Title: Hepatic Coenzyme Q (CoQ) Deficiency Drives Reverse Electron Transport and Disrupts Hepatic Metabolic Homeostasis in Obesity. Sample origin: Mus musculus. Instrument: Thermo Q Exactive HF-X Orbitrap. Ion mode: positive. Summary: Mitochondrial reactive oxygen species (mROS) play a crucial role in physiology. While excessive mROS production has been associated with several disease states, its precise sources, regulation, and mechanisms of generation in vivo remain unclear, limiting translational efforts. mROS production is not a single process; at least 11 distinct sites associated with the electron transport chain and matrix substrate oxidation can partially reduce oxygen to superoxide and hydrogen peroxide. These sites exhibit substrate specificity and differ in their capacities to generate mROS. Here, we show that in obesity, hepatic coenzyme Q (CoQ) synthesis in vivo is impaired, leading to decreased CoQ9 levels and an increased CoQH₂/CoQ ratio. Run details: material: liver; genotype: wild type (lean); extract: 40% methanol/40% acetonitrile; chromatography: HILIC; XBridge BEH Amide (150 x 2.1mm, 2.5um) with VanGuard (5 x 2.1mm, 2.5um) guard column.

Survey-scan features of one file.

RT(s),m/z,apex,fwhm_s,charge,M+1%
82,420.971,1.4e5,13,-,-
82,221.231,1.2e5,14,-,-
82,840.623,1.1e5,29,-,-
82,116.986,1.1e5,10,-,-
82,299.970,1.1e5,9,-,-
82,477.191,1.0e5,6,-,-
82,241.049,1.0e5,11,-,-
82,213.970,1.0e5,9,-,-
82,140.997,9.8e4,14,-,-
82,102.969,9.5e4,10,-,-
82,142.035,8.2e4,6,-,-
82,172.944,7.9e4,9,-,-
82,204.016,7.1e4,10,-,-
82,209.073,6.8e4,14,-,-
82,424.778,6.5e4,10,-,-
82,181.974,6.1e4,12,-,-
82,282.014,6.1e4,9,-,-
82,162.006,5.7e4,10,-,-
82,262.061,5.3e4,15,-,-
82,221.151,5.1e4,8,-,-
82,77.039,4.4e4,9,-,-
83,177.007,2.2e5,9,-,-
83,112.979,2.0e5,19,-,-
83,223.113,1.2e5,18,-,-
83,521.128,9.8e4,10,-,-
83,238.156,8.9e4,16,-,-
83,412.778,8.6e4,8,-,-
83,221.162,8.1e4,13,-,-
83,140.999,8.1e4,12,-,-
83,378.960,7.4e4,8,-,-
83,635.544,5.4e4,12,-,-
83,362.929,5.3e4,10,-,-
83,162.969,4.0e4,21,-,-
85,865.626,9.4e4,19,-,-
85,627.535,7.8e4,10,-,-
85,808.514,7.5e4,15,-,-
85,855.631,6.4e4,13,-,-
85,523.098,4.9e4,13,-,-
85,510.104,4.4e4,14,-,-
86,241.082,2.3e5,15,-,-
86,816.622,1.9e5,32,1,63
86,321.131,1.0e5,13,-,-
86,841.626,5.7e4,18,-,-
86,418.199,5.6e4,18,-,-
86,877.563,4.8e4,18,-,-
86,139.972,4.7e4,22,-,-
86,539.112,4.7e4,15,-,-
86,637.560,4.1e4,18,-,-
87,506.109,1.9e5,23,1,48
87,220.971,1.8e5,29,-,-
87,504.139,1.3e5,18,-,-
87,862.632,5.8e4,22,-,-
87,423.264,5.3e4,10,-,-
87,818.606,3.9e4,9,-,-
87,225.114,3.8e4,8,-,-
87,101.110,3.1e4,7,-,-
87,707.542,3.0e4,12,-,-
89,138.968,2.3e5,25,-,-
89,770.569,2.0e5,10,-,-
89,198.989,1.9e5,31,-,-
89,243.093,1.6e5,22,-,-
89,181.982,1.1e5,10,-,-
89,796.526,8.3e4,28,-,-
89,342.051,6.9e4,19,-,-
89,325.062,6.9e4,28,-,-
89,462.225,6.7e4,15,-,-
89,179.994,6.1e4,25,-,-
89,813.684,5.9e4,13,-,-
89,150.027,4.1e4,24,-,-
89,130.933,3.3e4,17,-,-
89,80.944,3.3e4,6,-,-
90,611.544,6.6e4,15,-,-
90,658.541,4.8e4,14,-,-
90,96.958,4.2e4,21,-,-
91,302.974,8.7e4,25,-,-
91,824.617,6.5e4,13,-,-
91,680.480,3.8e4,13,-,-
91,785.653,2.9e4,5,-,-
92,774.600,1.0e5,30,-,-
92,790.624,8.3e4,13,-,-
92,194.118,5.8e4,19,-,-
92,523.126,5.3e4,15,-,-
92,81.521,4.6e4,8,-,-
92,205.042,3.4e4,12,-,-
92,612.557,3.3e4,9,-,-
94,857.587,8.0e4,18,-,-
94,345.043,6.3e4,18,-,-
94,868.654,5.6e4,8,-,-
94,102.092,5.1e4,237,-,-
94,267.885,4.5e4,13,-,-
94,844.525,3.6e4,14,-,-
94,205.144,3.2e4,21,-,-
94,866.635,2.8e4,13,-,-
94,162.007,2.8e4,18,-,-
95,326.057,1.9e5,29,-,-
95,331.027,1.0e5,19,-,-
95,221.232,4.1e4,5,-,-
95,162.929,3.9e4,16,-,-
96,417.963,5.0e4,19,-,-
96,431.978,3.7e4,19,-,-
96,131.086,3.0e4,11,-,-
98,221.172,1.1e5,8,-,-
98,700.628,5.3e4,22,1,70
98,87.045,3.7e4,13,-,-
98,415.965,3.5e4,15,-,-
98,178.960,3.5e4,6,-,-
98,814.688,3.1e4,11,-,-
98,341.086,2.7e4,13,-,-
98,145.979,2.6e4,16,-,-
98,171.138,2.3e4,15,-,-
98,197.054,2.3e4,14,-,-
99,842.638,6.6e4,12,-,-
99,414.990,3.7e4,15,-,-
99,265.887,3.3e4,15,-,-
99,343.027,2.8e4,12,-,-
99,356.818,2.2e4,11,-,-
99,798.541,2.0e4,12,-,-
102,327.008,2.5e4,7,-,-
102,824.556,2.5e4,24,-,-
102,280.954,2.2e4,8,-,-
103,175.123,2.5e4,16,-,-
104,195.057,9.1e4,14,-,-
104,179.035,6.4e4,19,-,-
104,237.911,5.9e4,12,-,-
104,276.940,4.1e4,8,-,-
104,174.082,3.3e4,12,-,-
104,250.941,3.0e4,12,-,-
104,365.086,2.6e4,12,-,-
104,869.657,2.6e4,10,-,-
104,158.154,2.3e4,19,-,-
104,818.605,2.1e4,5,-,-
104,90.092,2.0e4,10,-,-
104,252.940,1.9e4,7,-,-
106,324.846,3.7e4,8,-,-
106,420.332,2.4e4,11,-,-
107,186.009,2.0e5,15,-,-
107,254.071,1.1e5,50,-,-
107,371.316,9.1e4,43,-,-
107,358.368,8.0e4,18,1,38
107,274.941,3.6e4,10,-,-
107,242.054,2.1e4,7,-,-
108,187.957,2.4e4,41,-,-
110,192.160,9.9e4,4,-,-
110,139.123,6.1e4,53,-,-
111,552.402,2.0e5,4,-,-
111,828.612,2.0e5,6,1,61
111,429.377,2.0e5,4,-,-
111,798.601,1.9e5,7,1,51
111,854.570,1.8e5,6,1,66
111,854.627,1.8e5,7,1,27
111,768.588,1.8e5,8,-,-
111,731.606,1.8e5,5,-,-
111,762.507,1.8e5,5,1,57
111,902.575,1.5e5,8,1,50
111,818.569,1.4e5,7,1,39
111,800.580,1.3e5,4,-,-
111,706.539,1.3e5,9,-,-
111,775.569,1.3e5,8,-,-
111,554.393,1.2e5,4,-,-
111,826.595,1.2e5,4,-,-
111,701.559,1.2e5,4,-,-
111,862.632,1.1e5,6,1,73
111,718.538,1.1e5,8,-,-
111,822.564,1.1e5,5,-,-
111,824.616,1.1e5,6,1,78
111,758.954,1.1e5,8,-,-
111,298.097,1.0e5,6,-,-
111,860.617,1.0e5,8,1,74
111,398.762,9.9e4,10,-,-
111,125.000,9.6e4,8,-,-
111,714.507,9.3e4,9,-,-
111,848.616,9.1e4,8,1,44
111,720.554,8.6e4,5,-,-
111,802.536,6.3e4,14,-,-
111,594.308,6.1e4,5,-,-
111,796.547,5.9e4,8,-,-
111,858.601,5.5e4,10,-,-
111,788.522,5.2e4,6,-,-
111,820.549,4.5e4,11,-,-
111,102.128,3.3e4,124,-,-
112,876.560,2.3e5,6,1,46
112,785.653,2.0e5,12,-,-
112,811.668,1.9e5,6,1,53
112,887.564,1.2e5,9,1,30
112,799.668,8.6e4,8,-,-
112,599.504,8.6e4,5,-,-
112,720.590,7.2e4,5,-,-
112,852.558,7.0e4,5,-,-
112,689.559,6.7e4,8,-,-
112,724.528,5.5e4,8,-,-
112,422.762,3.3e4,8,-,-
114,305.132,2.3e5,6,-,-
114,104.107,8.5e4,21,-,-
114,788.672,8.2e4,9,-,-
114,840.623,7.9e4,13,-,-
114,844.654,7.2e4,27,-,-
114,856.538,5.9e4,9,-,-
114,752.560,5.4e4,6,-,-
114,862.555,3.4e4,11,-,-
115,400.116,1.9e5,8,-,-
